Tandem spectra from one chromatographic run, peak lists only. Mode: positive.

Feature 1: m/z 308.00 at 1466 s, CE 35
tall (above 30% of base peak) | 244.06,265.94,280.00
medium (10-30%) | 202.02,245.07
short (below 10%) | 175.09,180.16,208.09,209.09,215.98,223.01,238.06

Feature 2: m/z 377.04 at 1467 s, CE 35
tall (above 30% of base peak) | 307.99,308.99
short (below 10%) | 215.17,359.18

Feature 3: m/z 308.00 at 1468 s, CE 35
tall (above 30% of base peak) | 244.07,265.96,280.00
medium (10-30%) | 201.98,245.12
short (below 10%) | 175.01,180.13,208.09,209.12,216.11,222.98,238.05

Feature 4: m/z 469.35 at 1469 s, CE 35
tall (above 30% of base peak) | 332.93,400.74,422.95,451.10,459.64
medium (10-30%) | 307.07,350.92,377.11,378.60,397.03,401.97,408.95,411.37,424.16,427.69,430.36,433.03,439.21,448.70,457.70
short (below 10%) | 289.31,297.18,343.05,356.29,370.65,405.12,431.16,437.33

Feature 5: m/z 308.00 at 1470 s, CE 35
tall (above 30% of base peak) | 244.05,265.93,279.99
medium (10-30%) | 202.00,245.07
short (below 10%) | 175.02,180.09,208.08,209.11,216.01,223.06,238.09

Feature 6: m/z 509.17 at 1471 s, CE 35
tall (above 30% of base peak) | 347.13,491.20
medium (10-30%) | 492.19
short (below 10%) | 245.10,303.16,329.16,348.23,389.27,441.18

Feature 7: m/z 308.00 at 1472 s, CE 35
tall (above 30% of base peak) | 244.07,265.94,279.99
medium (10-30%) | 202.01,245.05
short (below 10%) | 175.07,180.11,208.14,209.13,238.05

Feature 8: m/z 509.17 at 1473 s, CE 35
tall (above 30% of base peak) | 347.20,491.20
medium (10-30%) | 492.28
short (below 10%) | 245.17,301.22,303.10,329.12,348.19,389.18,441.26,463.19

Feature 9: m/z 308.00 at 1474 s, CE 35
tall (above 30% of base peak) | 202.05,244.05,266.06,280.08
medium (10-30%) | 245.05
short (below 10%) | 174.98,180.06,208.07,209.17,216.10,238.05

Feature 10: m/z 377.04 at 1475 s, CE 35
tall (above 30% of base peak) | 308.00,308.99

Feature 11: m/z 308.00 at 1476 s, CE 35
tall (above 30% of base peak) | 201.99,244.07,265.96,280.03
medium (10-30%) | 245.09
short (below 10%) | 174.99,180.06,208.09,209.16,216.12,223.04,237.98

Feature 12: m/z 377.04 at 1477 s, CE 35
tall (above 30% of base peak) | 308.98
medium (10-30%) | 307.97

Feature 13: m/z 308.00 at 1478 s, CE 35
tall (above 30% of base peak) | 244.03,265.92,280.00
medium (10-30%) | 202.09,245.14
short (below 10%) | 175.03,180.11,208.06,209.08,216.07,222.97,238.03

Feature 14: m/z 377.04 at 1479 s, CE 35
tall (above 30% of base peak) | 308.01,309.00

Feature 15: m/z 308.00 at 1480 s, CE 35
tall (above 30% of base peak) | 244.06,265.95,280.01
medium (10-30%) | 201.96,245.06
short (below 10%) | 175.00,180.15,208.09,209.15,223.03,238.08

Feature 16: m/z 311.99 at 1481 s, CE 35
tall (above 30% of base peak) | 246.03,269.90,283.98
medium (10-30%) | 203.99,248.09
short (below 10%) | 177.11,179.01,182.12,205.96,208.02,209.12,210.07,211.14,241.95,247.08,249.17

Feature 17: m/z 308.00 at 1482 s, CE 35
tall (above 30% of base peak) | 244.10,265.98,280.01
medium (10-30%) | 201.97,245.19
short (below 10%) | 175.02,180.15,208.12,209.12,216.04,238.07

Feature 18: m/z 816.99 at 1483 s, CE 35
tall (above 30% of base peak) | 437.94,439.95,442.06
medium (10-30%) | 345.93,439.21,441.05,457.67,533.89,619.12
short (below 10%) | 242.11,244.16,260.01,343.98,344.92,347.95,455.88,456.99,458.44,459.46,532.04,536.04,621.07,686.69,722.86,742.45,743.39

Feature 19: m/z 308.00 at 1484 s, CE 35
tall (above 30% of base peak) | 244.04,265.93,279.97
medium (10-30%) | 202.02,245.05
short (below 10%) | 175.09,180.09,208.09,209.12,216.15,222.95,238.00

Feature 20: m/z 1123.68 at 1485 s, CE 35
tall (above 30% of base peak) | 1065.65
medium (10-30%) | 1105.67
short (below 10%) | 863.58,994.60,1037.64,1066.71,1095.65

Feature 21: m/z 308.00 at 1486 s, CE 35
tall (above 30% of base peak) | 244.05,265.95,280.00
medium (10-30%) | 201.99,245.05
short (below 10%) | 175.08,180.06,208.09,209.16,216.11,238.05

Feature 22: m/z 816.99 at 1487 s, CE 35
tall (above 30% of base peak) | 439.90,442.00
medium (10-30%) | 346.05,437.97,441.02,533.96
short (below 10%) | 242.09,244.11,343.97,347.97,455.60,456.69,457.55,458.89,459.62,531.99,535.22,536.08,619.10,621.20,685.89,686.67,723.01,742.63,743.44

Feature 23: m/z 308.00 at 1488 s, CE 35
tall (above 30% of base peak) | 244.06,265.95,280.01
medium (10-30%) | 201.99,209.11,245.05
short (below 10%) | 174.99,180.04,208.07,223.03,238.01

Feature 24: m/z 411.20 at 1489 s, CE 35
tall (above 30% of base peak) | 353.20
medium (10-30%) | 203.06,231.22
short (below 10%) | 393.16

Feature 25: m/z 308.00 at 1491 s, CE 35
tall (above 30% of base peak) | 244.04,265.96,280.01
medium (10-30%) | 202.02,245.08
short (below 10%) | 175.10,180.12,208.10,209.11,216.04,238.00

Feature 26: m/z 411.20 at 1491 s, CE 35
tall (above 30% of base peak) | 353.21
medium (10-30%) | 203.11,231.20
short (below 10%) | 393.15

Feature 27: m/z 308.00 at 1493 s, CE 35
tall (above 30% of base peak) | 244.05,265.97,280.00
medium (10-30%) | 202.07,245.05
short (below 10%) | 174.99,180.10,208.09,209.18,216.15,222.94,238.02

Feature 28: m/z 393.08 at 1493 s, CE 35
tall (above 30% of base peak) | 247.04
medium (10-30%) | 229.04,375.16
short (below 10%) | 169.03

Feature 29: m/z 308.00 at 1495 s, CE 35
tall (above 30% of base peak) | 244.05,265.96,280.06
medium (10-30%) | 202.05,245.14
short (below 10%) | 174.97,180.09,208.07,209.17,216.14,222.97,238.14,289.03

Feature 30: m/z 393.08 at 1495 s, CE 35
tall (above 30% of base peak) | 247.07
medium (10-30%) | 229.06,375.15
short (below 10%) | 169.08

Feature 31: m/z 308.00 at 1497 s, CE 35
tall (above 30% of base peak) | 244.03,265.96,280.00
medium (10-30%) | 202.07,245.08
short (below 10%) | 175.09,180.12,208.06,209.14,216.05,222.99,238.07,289.03

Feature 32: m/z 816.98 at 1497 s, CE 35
tall (above 30% of base peak) | 439.96,441.97
medium (10-30%) | 345.93,438.00,439.19,440.97,457.50,533.96
short (below 10%) | 242.03,244.06,259.92,343.97,344.96,347.04,348.04,455.57,458.48,459.69,531.93,535.03,536.03,619.08,620.13,621.19,686.60,723.02,742.60,743.47

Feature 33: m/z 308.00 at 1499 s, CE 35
tall (above 30% of base peak) | 244.05,265.97,280.00
medium (10-30%) | 202.00,245.04
short (below 10%) | 174.97,180.17,208.06,209.09,222.98,238.03,289.01

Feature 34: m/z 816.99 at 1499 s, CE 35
tall (above 30% of base peak) | 439.98,441.98
medium (10-30%) | 345.98,438.02,439.02,440.97,457.66,534.01
short (below 10%) | 242.04,244.14,260.01,342.06,344.04,345.12,347.08,348.06,455.51,456.91,458.60,459.51,532.00,533.11,534.93,535.93,619.19,621.05,742.55,743.42

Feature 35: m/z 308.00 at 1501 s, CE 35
tall (above 30% of base peak) | 244.07,265.98,280.04
medium (10-30%) | 201.96,245.08
short (below 10%) | 174.97,180.13,208.06,209.16,216.07,223.00,237.95

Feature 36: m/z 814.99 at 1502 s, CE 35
tall (above 30% of base peak) | 437.98,440.00
medium (10-30%) | 343.96,345.98,439.06,455.59,457.63,532.01,533.90
short (below 10%) | 242.10,244.18,260.00,342.00,456.95,617.07,619.23,720.92

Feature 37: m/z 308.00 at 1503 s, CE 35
tall (above 30% of base peak) | 244.07,265.96,280.00
medium (10-30%) | 202.00,245.13
short (below 10%) | 174.95,180.15,208.07,209.15,216.11,238.04

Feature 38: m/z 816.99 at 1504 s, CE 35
tall (above 30% of base peak) | 439.98,442.02
medium (10-30%) | 345.98,437.99,439.13,440.97,457.56,533.98
short (below 10%) | 242.08,244.18,260.02,343.95,345.10,348.05,455.55,456.61,458.76,459.68,531.99,533.21,535.03,535.98,619.10,620.22,621.11,686.68,722.91,742.48

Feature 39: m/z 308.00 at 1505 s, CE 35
tall (above 30% of base peak) | 202.01,244.06,265.97,280.03
medium (10-30%) | 245.07
short (below 10%) | 175.02,180.07,208.08,209.12,216.02,223.02,238.02

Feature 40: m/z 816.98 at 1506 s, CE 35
tall (above 30% of base peak) | 439.98,442.06
medium (10-30%) | 345.96,437.93,439.14,440.97,457.57,533.95
short (below 10%) | 242.13,244.09,343.93,345.18,348.06,455.67,456.75,458.64,459.57,531.92,533.01,534.99,536.05,617.07,619.16,621.07,685.99,722.98,742.53,743.43

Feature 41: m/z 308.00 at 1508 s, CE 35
tall (above 30% of base peak) | 244.07,265.94,280.02
medium (10-30%) | 202.08,245.08
short (below 10%) | 175.02,180.10,208.09,209.09,216.08,223.06,238.08

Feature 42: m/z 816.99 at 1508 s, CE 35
tall (above 30% of base peak) | 439.98,441.97
medium (10-30%) | 345.99,437.99,439.24,440.97,457.57,534.00
short (below 10%) | 242.06,244.12,344.09,348.07,455.52,456.80,458.79,459.60,532.08,535.36,536.14,617.13,619.18,621.15,686.82,722.95,742.60

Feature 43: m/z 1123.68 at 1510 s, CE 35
tall (above 30% of base peak) | 1065.63
medium (10-30%) | 1105.66
short (below 10%) | 863.46,994.58,1037.63,1066.63,1095.64

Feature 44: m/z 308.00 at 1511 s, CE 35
tall (above 30% of base peak) | 244.03,266.00,279.99
medium (10-30%) | 202.07,245.13
short (below 10%) | 175.03,180.03,208.07,209.16,216.11,222.98,238.07

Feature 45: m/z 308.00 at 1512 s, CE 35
tall (above 30% of base peak) | 244.05,265.92,279.99
medium (10-30%) | 202.01,245.08
short (below 10%) | 175.02,180.14,208.04,209.08,223.09,237.98

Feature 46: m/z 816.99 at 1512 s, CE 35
tall (above 30% of base peak) | 439.86,442.01
medium (10-30%) | 346.03,437.98,440.98,457.53,533.92
short (below 10%) | 242.14,244.16,344.02,348.05,455.68,456.52,458.47,459.48,531.95,535.01,536.09,552.02,619.12,621.07,722.96,742.60,743.36

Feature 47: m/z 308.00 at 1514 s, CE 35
tall (above 30% of base peak) | 244.07,265.94,280.03
medium (10-30%) | 201.99,209.11,245.07
short (below 10%) | 174.99,180.11,208.07,238.00

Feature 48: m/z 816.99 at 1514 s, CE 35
tall (above 30% of base peak) | 439.96,442.01
medium (10-30%) | 346.01,437.98,439.15,441.17,457.63,534.03
short (below 10%) | 242.10,244.18,259.96,343.94,345.09,348.04,455.65,456.89,458.55,459.62,531.94,533.39,534.96,535.98,619.02,621.22,722.87,742.60,743.38

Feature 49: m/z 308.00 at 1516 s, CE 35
tall (above 30% of base peak) | 244.06,265.97,280.00
medium (10-30%) | 201.99,245.12
short (below 10%) | 174.96,180.09,208.08,209.10,216.12,222.96,238.05

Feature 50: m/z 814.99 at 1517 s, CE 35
tall (above 30% of base peak) | 438.01,440.00,441.99
medium (10-30%) | 345.99,439.26,440.98,457.59,534.02
short (below 10%) | 242.04,244.04,260.01,344.12,347.01,347.98,455.06,455.85,456.74,458.87,459.73,532.05,533.29,535.08,536.05,618.96,620.15,621.16,722.96,742.45

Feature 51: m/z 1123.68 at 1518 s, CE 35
tall (above 30% of base peak) | 1065.62
medium (10-30%) | 1105.69
short (below 10%) | 863.39,898.52,994.55,1037.64,1066.60,1095.69

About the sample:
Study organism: Hevea brasiliensis
Acquired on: LTQ-FT (Thermo Fisher Scientific)
Run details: isolate: KDRI2022_MSR1_SSP002; organism: Hevea brasiliensis; tissue: leaf
Title: Hevea brasiliensis leaf metabolite analysis
